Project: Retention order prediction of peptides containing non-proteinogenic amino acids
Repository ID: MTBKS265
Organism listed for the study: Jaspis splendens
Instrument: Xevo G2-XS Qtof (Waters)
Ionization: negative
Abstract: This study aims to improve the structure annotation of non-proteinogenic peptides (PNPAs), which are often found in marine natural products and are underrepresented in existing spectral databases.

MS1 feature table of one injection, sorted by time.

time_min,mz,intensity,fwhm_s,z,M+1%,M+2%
10.99,98.939,3.1e2,2,-,-,-
11.00,1205.791,4.5e2,1,-,-,-
11.00,228.863,2.4e2,1,-,-,-
11.00,486.285,2.2e2,2,1,37,-
11.00,637.142,4.3e2,1,1,20,-
11.00,201.862,5.2e2,1,-,-,-
11.00,1204.859,3.4e2,1,-,-,-
11.00,202.861,2.9e2,1,-,-,-
11.00,299.256,2.5e2,1,-,-,-
11.00,1263.836,3.3e2,1,-,-,-
11.00,713.192,3.0e2,2,1,71,-
11.01,117.935,2.4e2,1,-,-,-
11.01,228.857,4.6e2,1,-,-,-
11.01,485.278,3.7e2,1,-,-,-
11.01,325.190,5.0e2,1,1,24,-
11.01,1237.843,3.8e2,1,-,-,-
11.01,1235.785,2.7e2,2,-,-,-
11.01,1204.796,4.1e2,2,-,-,-
11.01,1234.814,4.0e2,2,-,-,-
11.02,202.856,3.1e2,1,-,-,-
11.02,102.937,2.7e2,0,-,-,-
11.02,1250.778,2.4e2,1,-,-,-
11.02,1249.892,2.9e2,1,-,-,-
11.02,1250.856,2.5e2,1,-,-,-
11.02,1204.764,2.9e2,0,-,-,-
11.02,485.292,4.4e2,2,-,-,-
11.02,485.284,4.5e2,2,-,-,-
11.02,1320.771,4.4e2,1,-,-,-
11.02,216.853,4.3e2,1,-,-,-
11.02,638.159,3.1e2,1,-,-,-
11.02,1250.805,2.6e2,1,-,-,-
11.02,1235.840,3.2e2,1,-,-,-
11.02,297.247,3.0e2,1,-,-,-
11.03,1318.829,3.0e2,2,-,-,-
11.03,339.205,2.7e2,1,-,-,-
11.03,198.864,4.4e2,3,-,-,-
11.03,1134.739,2.2e2,1,-,-,-
11.03,637.151,5.6e2,1,-,-,-
11.03,1089.774,5.3e2,1,-,-,-
11.03,1188.773,3.9e2,0,-,-,-
11.03,1089.730,3.8e2,2,1,38,-
11.03,228.854,3.5e2,1,-,-,-
11.04,101.929,5.8e2,1,-,-,-
11.04,1203.877,3.4e2,2,-,-,-
11.04,234.817,2.3e2,1,-,-,-
11.04,713.166,2.2e2,1,-,-,-
11.04,200.878,2.4e2,1,-,-,-
11.05,201.860,5.3e2,1,-,-,-
11.05,297.243,3.2e2,3,-,-,-
11.05,116.938,2.8e2,1,-,-,-
11.05,1234.799,2.7e2,1,-,-,-
11.05,1188.789,5.4e2,1,-,-,-
11.05,1236.812,5.8e2,1,-,-,-
11.05,325.189,4.0e2,1,-,-,-
11.05,485.274,2.9e2,1,-,-,-
11.05,714.165,2.2e2,1,-,-,-
11.06,184.869,5.4e2,1,-,-,-
11.06,637.158,4.6e2,2,-,-,-
11.06,199.850,3.0e2,2,-,-,-
11.06,102.932,2.7e2,1,-,-,-
11.06,637.143,4.4e2,1,-,-,-
11.06,228.855,3.2e2,1,-,-,-
11.06,714.182,3.2e2,1,-,-,-
11.06,299.258,2.9e2,1,-,-,-
11.06,1189.791,3.0e2,1,1,46,-
11.06,1238.823,2.8e2,2,-,-,-
11.06,1188.808,2.6e2,1,-,-,-
11.07,101.936,5.3e2,2,-,-,-
11.07,182.987,2.5e2,2,-,-,-
11.07,1318.795,2.2e2,1,1,123,-
11.07,117.931,3.2e2,2,-,-,-
11.07,228.849,2.8e2,1,-,-,-
11.07,117.925,2.2e2,1,-,-,-
11.07,98.938,2.9e2,2,-,-,-
11.07,202.864,2.5e2,1,-,-,-
11.07,1237.830,2.3e2,2,-,-,-
11.08,199.857,2.5e2,1,-,-,-
11.08,637.154,3.7e2,1,-,-,-
11.08,228.854,3.6e2,1,-,-,-
11.08,713.198,2.8e2,1,-,-,-
11.08,713.171,3.8e2,1,-,-,-
11.08,299.260,3.0e2,1,-,-,-
11.08,715.214,2.2e2,1,-,-,-
11.08,184.862,4.2e2,1,-,-,-
11.08,199.848,2.8e2,1,-,-,-
11.09,271.224,4.5e2,1,-,-,-
11.09,198.861,2.7e2,2,-,-,-
11.09,1248.837,3.7e2,1,-,-,-
11.09,198.868,4.5e2,1,-,-,-
11.09,112.990,2.2e2,1,-,-,-
11.09,713.182,4.8e2,1,1,40,-
11.09,199.853,4.2e2,1,-,-,-
11.09,98.942,2.9e2,1,-,-,-
11.10,297.244,2.5e2,1,-,-,-
11.10,184.869,4.9e2,2,-,-,-
11.10,271.230,3.9e2,1,-,-,-
11.10,228.851,3.3e2,1,-,-,-
11.10,1202.808,3.2e2,1,-,-,-
11.10,117.928,3.0e2,2,-,-,-
11.11,201.867,2.4e2,1,-,-,-
